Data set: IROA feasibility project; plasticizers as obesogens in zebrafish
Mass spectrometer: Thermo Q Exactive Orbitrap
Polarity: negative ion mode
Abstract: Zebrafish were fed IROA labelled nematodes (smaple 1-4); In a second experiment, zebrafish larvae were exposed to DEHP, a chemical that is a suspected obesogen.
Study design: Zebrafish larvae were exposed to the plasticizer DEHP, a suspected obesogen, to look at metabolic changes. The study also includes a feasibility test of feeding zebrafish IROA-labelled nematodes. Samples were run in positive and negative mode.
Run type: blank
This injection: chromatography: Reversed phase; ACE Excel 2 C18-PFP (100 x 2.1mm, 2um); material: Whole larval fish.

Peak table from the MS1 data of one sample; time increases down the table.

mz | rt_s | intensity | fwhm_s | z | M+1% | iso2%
377.159 | 721 | 2.3e4 | 3 | 1 | 14 | -
183.103 | 721 | 3.1e4 | 3 | 1 | 15 | -
257.176 | 721 | 1.1e5 | 2 | 1 | 18 | -
253.144 | 721 | 2.8e4 | 3 | 1 | 17 | -
201.149 | 721 | 2.1e4 | 2 | 1 | 11 | -
412.966 | 722 | 5.3e4 | 3 | 1 | 10 | -
297.208 | 723 | 1.9e4 | 2 | 1 | 24 | -
411.324 | 723 | 1.7e4 | 3 | 1 | 28 | -
166.051 | 724 | 2.0e4 | 4 | - | - | -
82.971 | 724 | 1.7e4 | 63 | - | - | -
213.056 | 724 | 2.0e4 | 2 | - | - | -
191.108 | 725 | 3.1e4 | 3 | 1 | 16 | -
279.160 | 725 | 4.5e4 | 2 | 1 | 21 | -
211.134 | 726 | 2.3e4 | 3 | - | - | -
199.133 | 726 | 1.9e4 | 3 | - | - | -
177.092 | 727 | 4.5e4 | 3 | 1 | 17 | -
236.141 | 727 | 7.9e4 | 3 | 1 | 15 | -
236.105 | 727 | 1.0e5 | 2 | 1 | 13 | -
92.025 | 727 | 8.0e4 | 13 | - | - | -
429.151 | 727 | 4.7e4 | 2 | 1 | 21 | -
329.153 | 727 | 4.3e4 | 2 | 1 | 24 | 35
221.154 | 728 | 8.1e4 | 3 | 1 | 15 | -
220.146 | 728 | 3.8e4 | 2 | - | - | -
351.133 | 728 | 3.1e4 | 3 | 1 | 24 | 34
273.207 | 728 | 4.8e4 | 2 | 1 | 19 | -
395.243 | 728 | 5.5e4 | 2 | 1 | 27 | -
113.017 | 728 | 1.7e4 | 52 | - | - | -
431.220 | 728 | 2.4e4 | 3 | 1 | 23 | 40
128.959 | 729 | 2.1e4 | 157 | - | - | -
85.004 | 730 | 1.3e5 | 8 | - | - | -
169.123 | 730 | 4.1e4 | 2 | - | - | -
377.159 | 731 | 5.9e4 | 2 | 1 | 22 | -
269.175 | 731 | 2.1e4 | 3 | - | - | -
307.156 | 733 | 3.7e4 | 2 | 1 | 18 | -
346.974 | 734 | 5.5e4 | 3 | 1 | 9 | -
243.196 | 734 | 5.8e4 | 3 | 1 | 16 | -
112.989 | 735 | 6.0e4 | 6 | - | - | -
85.004 | 736 | 1.1e5 | 5 | - | - | -
283.191 | 736 | 4.5e4 | 6 | 1 | 22 | -
435.296 | 736 | 3.1e4 | 2 | 1 | 21 | -
287.222 | 737 | 3.9e4 | 2 | 1 | 14 | -
94.980 | 738 | 1.9e4 | 92 | - | - | -
355.177 | 739 | 2.3e4 | 3 | 1 | 29 | -
91.030 | 739 | 2.3e4 | 39 | - | - | -
92.007 | 740 | 8.2e4 | 10 | - | - | -
343.213 | 740 | 4.8e4 | 2 | 1 | 21 | -
112.989 | 741 | 5.4e4 | 4 | - | - | -
435.296 | 741 | 1.2e5 | 2 | 1 | 24 | 6
425.268 | 741 | 3.1e4 | 2 | 1 | 26 | 41
307.156 | 741 | 2.6e4 | 3 | 1 | 11 | -
85.004 | 741 | 1.2e5 | 4 | - | - | -
313.239 | 742 | 3.1e4 | 4 | 1 | 23 | -
309.170 | 743 | 1.1e5 | 5 | 1 | 23 | -
431.182 | 744 | 2.4e4 | 2 | 1 | 19 | -
87.008 | 745 | 2.1e4 | 80 | - | - | -
277.180 | 746 | 5.3e4 | 2 | 1 | 17 | -
287.223 | 746 | 3.6e4 | 2 | 1 | 22 | -
92.025 | 746 | 8.5e4 | 39 | - | - | -
341.233 | 747 | 3.6e4 | 3 | - | - | -
197.963 | 748 | 4.8e4 | 62 | - | - | -
285.206 | 749 | 3.4e4 | 3 | 1 | 17 | -
89.024 | 749 | 2.4e4 | 123 | - | - | -
113.017 | 749 | 1.7e4 | 32 | - | - | -
112.989 | 749 | 5.9e4 | 1 | - | - | -
85.004 | 749 | 1.2e5 | 8 | - | - | -
146.966 | 750 | 9.0e4 | 48 | - | - | -
92.007 | 750 | 7.9e4 | 2 | - | - | -
271.191 | 750 | 6.3e4 | 3 | 1 | 24 | -
112.998 | 750 | 5.9e4 | 12 | - | - | -
377.159 | 751 | 2.6e4 | 2 | 1 | 20 | -
333.134 | 751 | 4.6e4 | 3 | 1 | 16 | -
315.254 | 752 | 3.0e4 | 3 | 1 | 27 | -
640.400 | 752 | 1.7e4 | 2 | 1 | 37 | -
297.152 | 752 | 6.8e4 | 9 | - | - | -
437.241 | 753 | 7.9e4 | 3 | 1 | 26 | -
93.008 | 753 | 3.8e4 | 23 | - | - | -
92.007 | 753 | 8.2e4 | 3 | - | - | -
785.476 | 753 | 7.0e4 | 2 | 1 | 46 | 51
85.004 | 753 | 1.2e5 | 1 | - | - | -
488.240 | 754 | 4.3e4 | 5 | - | - | -
85.004 | 755 | 1.2e5 | 7 | - | - | -
92.007 | 756 | 7.9e4 | 6 | - | - | -
307.115 | 757 | 9.2e4 | 3 | 1 | 18 | -
195.139 | 757 | 4.5e4 | 3 | 1 | 18 | -
324.106 | 757 | 3.6e4 | 3 | 1 | 17 | -
255.197 | 758 | 1.1e5 | 3 | 1 | 17 | -
112.954 | 759 | 1.8e4 | 122 | - | - | -
112.989 | 759 | 6.0e4 | 3 | - | - | -
301.097 | 759 | 2.5e4 | 4 | - | - | -
171.139 | 759 | 7.8e4 | 3 | 1 | 12 | -
207.139 | 759 | 2.0e4 | 3 | - | - | -
92.007 | 760 | 7.6e4 | 3 | - | - | -
215.164 | 761 | 2.3e4 | 3 | - | - | -
333.169 | 761 | 2.0e4 | 2 | 1 | 25 | -
112.989 | 761 | 5.2e4 | 1 | - | - | -
379.175 | 761 | 2.8e4 | 3 | - | - | -
297.152 | 763 | 6.4e4 | 5 | - | - | -
315.254 | 763 | 1.4e5 | 3 | - | - | -
197.118 | 763 | 1.8e4 | 3 | - | - | -
239.128 | 764 | 7.8e4 | 3 | 1 | 14 | -
510.880 | 764 | 2.0e4 | 38 | - | - | -
205.123 | 764 | 2.1e4 | 2 | - | - | -
247.133 | 765 | 1.7e4 | 2 | - | - | -
85.004 | 765 | 1.2e5 | 11 | - | - | -
112.998 | 765 | 6.6e4 | 14 | - | - | -
112.989 | 766 | 5.0e4 | 6 | - | - | -
84.990 | 766 | 1.7e4 | 60 | - | - | -
378.155 | 766 | 3.5e4 | 2 | 1 | 21 | -
92.007 | 766 | 7.8e4 | 10 | - | - | -
429.151 | 766 | 7.0e4 | 2 | 1 | 19 | -
351.133 | 766 | 5.9e4 | 3 | 1 | 21 | 33
329.153 | 766 | 5.4e4 | 2 | 1 | 22 | 41
497.139 | 766 | 2.6e4 | 3 | - | - | -
193.159 | 766 | 2.5e4 | 3 | - | - | -
93.008 | 767 | 3.8e4 | 6 | - | - | -
90.998 | 767 | 2.6e4 | 10 | - | - | -
213.149 | 767 | 1.8e4 | 2 | - | - | -
257.211 | 767 | 1.7e4 | 3 | - | - | -
383.241 | 768 | 3.1e4 | 3 | 1 | 20 | -
349.055 | 768 | 4.7e4 | 2 | 1 | 26 | 44
297.047 | 768 | 3.6e4 | 3 | 1 | 25 | 14
359.083 | 768 | 3.2e4 | 3 | 1 | 32 | 19
91.022 | 768 | 6.2e4 | 3 | - | - | -
305.176 | 769 | 2.0e4 | 2 | 1 | 14 | -
183.139 | 769 | 2.3e4 | 3 | - | - | -
91.030 | 771 | 2.2e4 | 11 | - | - | -
92.025 | 771 | 8.3e4 | 13 | - | - | -
335.051 | 771 | 6.4e4 | 3 | 1 | 19 | -
309.175 | 773 | 1.6e5 | 3 | 1 | 16 | -
85.004 | 773 | 1.1e5 | 15 | 1 | 2 | -
231.931 | 773 | 2.1e4 | 200 | 1 | 21 | -
92.007 | 774 | 7.4e4 | 4 | - | - | -
249.149 | 775 | 7.6e4 | 3 | 1 | 19 | -
93.008 | 776 | 3.6e4 | 10 | - | - | -
311.170 | 776 | 1.1e5 | 12 | 1 | 24 | -
249.113 | 777 | 1.1e5 | 3 | 1 | 16 | -
194.082 | 777 | 2.0e4 | 3 | - | - | -
263.166 | 777 | 1.2e5 | 3 | 1 | 17 | -
91.030 | 777 | 2.3e4 | 5 | - | - | -
113.017 | 777 | 1.7e4 | 51 | - | - | -
373.213 | 778 | 2.4e4 | 2 | 1 | 12 | 27
351.230 | 778 | 4.3e4 | 3 | 1 | 20 | 32
383.241 | 778 | 1.5e5 | 3 | 1 | 20 | -
451.230 | 778 | 3.2e4 | 3 | 1 | 15 | -
285.206 | 779 | 4.2e4 | 2 | 1 | 20 | -
112.989 | 779 | 4.8e4 | 5 | - | - | -
295.156 | 780 | 1.9e5 | 3 | 1 | 18 | -
363.143 | 780 | 1.8e4 | 3 | - | - | -
220.147 | 780 | 1.7e4 | 3 | - | - | -
353.199 | 780 | 9.6e4 | 3 | 1 | 17 | -
243.196 | 781 | 4.2e4 | 3 | 1 | 15 | -
93.008 | 782 | 3.6e4 | 3 | - | - | -
112.989 | 783 | 4.7e4 | 5 | - | - | -
92.025 | 784 | 7.5e4 | 7 | - | - | -
397.225 | 785 | 4.7e4 | 3 | 1 | 26 | -
91.030 | 785 | 2.2e4 | 22 | - | - | -
269.131 | 786 | 8.1e4 | 51 | - | - | -
313.239 | 786 | 3.4e4 | 3 | 1 | 22 | -
269.212 | 786 | 2.2e4 | 3 | 1 | 21 | -
233.155 | 787 | 4.3e4 | 3 | 1 | 17 | -
421.227 | 787 | 4.1e4 | 2 | 1 | 19 | -
92.007 | 787 | 7.5e4 | 3 | - | - | -
441.253 | 787 | 2.1e4 | 2 | 1 | 23 | -
90.999 | 787 | 2.5e4 | 42 | - | - | -
271.228 | 789 | 2.9e4 | 8 | 1 | 20 | -
361.163 | 789 | 7.8e4 | 3 | 1 | 21 | -
224.093 | 791 | 1.4e5 | 3 | 1 | 14 | -
805.575 | 791 | 2.4e4 | 19 | - | - | -
92.025 | 792 | 7.9e4 | 7 | - | - | -
93.008 | 792 | 3.7e4 | 11 | - | - | -
85.004 | 792 | 1.0e5 | 7 | 1 | 2 | -
266.104 | 792 | 3.0e4 | 3 | 1 | 19 | -
371.245 | 792 | 1.8e4 | 2 | 1 | 28 | -
223.134 | 792 | 2.8e4 | 3 | - | - | -
112.998 | 793 | 6.4e4 | 9 | - | - | -
311.170 | 794 | 1.0e5 | 5 | 1 | 23 | 5
92.928 | 794 | 2.5e4 | 136 | - | - | -
481.145 | 795 | 1.8e4 | 2 | - | - | -
345.169 | 795 | 1.1e5 | 2 | 1 | 18 | -
413.156 | 795 | 3.6e4 | 3 | 1 | 24 | -
367.150 | 795 | 2.2e4 | 3 | 1 | 22 | -
92.025 | 795 | 7.5e4 | 4 | - | - | -
239.069 | 796 | 5.8e4 | 2 | - | - | -
313.239 | 797 | 4.5e4 | 3 | 1 | 25 | -
85.004 | 799 | 9.3e4 | 81 | - | - | -
271.228 | 799 | 4.2e4 | 3 | 1 | 18 | -
92.025 | 802 | 7.7e4 | 5 | - | - | -
91.030 | 802 | 2.5e4 | 31 | - | - | -
271.228 | 803 | 3.1e4 | 3 | 1 | 20 | -
82.971 | 803 | 1.7e4 | 57 | - | - | -
112.998 | 805 | 6.0e4 | 3 | - | - | -
83.036 | 805 | 1.9e4 | 50 | - | - | -
325.185 | 806 | 1.1e5 | 13 | 1 | 22 | -
92.025 | 807 | 7.7e4 | 4 | - | - | -
325.238 | 807 | 2.0e4 | 3 | 1 | 23 | -
299.223 | 807 | 2.1e4 | 3 | 1 | 23 | -
92.007 | 808 | 8.2e4 | 19 | - | - | -
271.228 | 810 | 2.8e4 | 3 | 1 | 24 | -
293.179 | 811 | 1.5e5 | 4 | 1 | 17 | 2
345.133 | 813 | 9.0e4 | 2 | 1 | 19 | -
